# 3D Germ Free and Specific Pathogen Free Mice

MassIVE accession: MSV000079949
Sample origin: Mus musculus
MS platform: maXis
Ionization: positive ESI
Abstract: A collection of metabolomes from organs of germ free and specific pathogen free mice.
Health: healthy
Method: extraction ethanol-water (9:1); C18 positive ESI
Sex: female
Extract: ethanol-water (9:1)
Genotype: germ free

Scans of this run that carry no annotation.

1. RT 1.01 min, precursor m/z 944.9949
944.9983 | 999
281.1384 | 429
752.6774 | 407
621.7880 | 392
426.6872 | 363
516.1648 | 363
480.8071 | 355
644.6669 | 348
577.8101 | 341
848.9556 | 333

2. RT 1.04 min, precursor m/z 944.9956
944.9999 | 999
701.6915 | 336
623.7922 | 300
718.6413 | 289
665.8392 | 247
366.1156 | 237
917.3143 | 231
196.1173 | 226
588.8813 | 216
511.9508 | 210

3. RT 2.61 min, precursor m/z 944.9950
944.9902 | 999
727.6714 | 518
219.1043 | 500
156.0631 | 443
702.9506 | 434
763.9265 | 434
183.1043 | 424
613.9171 | 415
941.4145 | 377
302.1825 | 358

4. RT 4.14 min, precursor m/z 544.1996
181.0542 | 999
325.0973 | 208
181.0096 | 178
157.0529 | 176
395.4701 | 174
294.1371 | 172
233.0805 | 165
190.1479 | 155
233.1635 | 155
265.1638 | 140

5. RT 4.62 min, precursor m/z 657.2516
181.0525 | 999
413.2604 | 166
184.0783 | 159
343.0929 | 128
373.0587 | 122
195.0913 | 114
171.0782 | 112
175.0818 | 110
99.0834 | 107
141.0589 | 106

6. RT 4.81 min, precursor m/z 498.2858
261.1096 | 999
262.1130 | 237
177.0204 | 184
123.0852 | 170
161.0966 | 154
218.0081 | 154
151.0776 | 152
296.1656 | 147
478.7649 | 147
221.0563 | 140

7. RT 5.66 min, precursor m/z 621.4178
621.4137 | 999
228.1359 | 199
361.1992 | 179
227.1322 | 173
619.3643 | 164
173.1358 | 147
244.1378 | 147
123.0862 | 145
167.0852 | 141
223.0945 | 137

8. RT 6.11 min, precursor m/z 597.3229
597.3243 | 999
437.2170 | 307
409.2160 | 298
227.1343 | 167
189.1174 | 163
397.2127 | 136
410.2235 | 127
299.9095 | 121
595.3440 | 115
249.0908 | 113

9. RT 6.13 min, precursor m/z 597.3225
597.3225 | 999
437.2115 | 249
409.2184 | 183
125.0956 | 144
393.2002 | 142
335.0050 | 135
419.1977 | 133
227.1283 | 129
200.1546 | 124
219.9730 | 122

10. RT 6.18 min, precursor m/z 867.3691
453.1650 | 999
454.1696 | 359
455.1637 | 126
238.8710 | 73
358.8532 | 62
289.1810 | 58
437.1938 | 58
453.2530 | 57
433.2377 | 56
265.1866 | 55

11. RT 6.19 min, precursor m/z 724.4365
437.1928 | 999
438.1964 | 418
454.1629 | 143
519.1907 | 113
597.3340 | 112
221.1126 | 108
303.0886 | 108
261.0980 | 107
430.2630 | 107
455.1505 | 107

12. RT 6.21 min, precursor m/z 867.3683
453.1661 | 999
454.1738 | 320
455.1703 | 179
437.1973 | 113
456.1708 | 88
439.1964 | 84
347.1859 | 61
308.0190 | 60
495.2544 | 60
364.2012 | 57
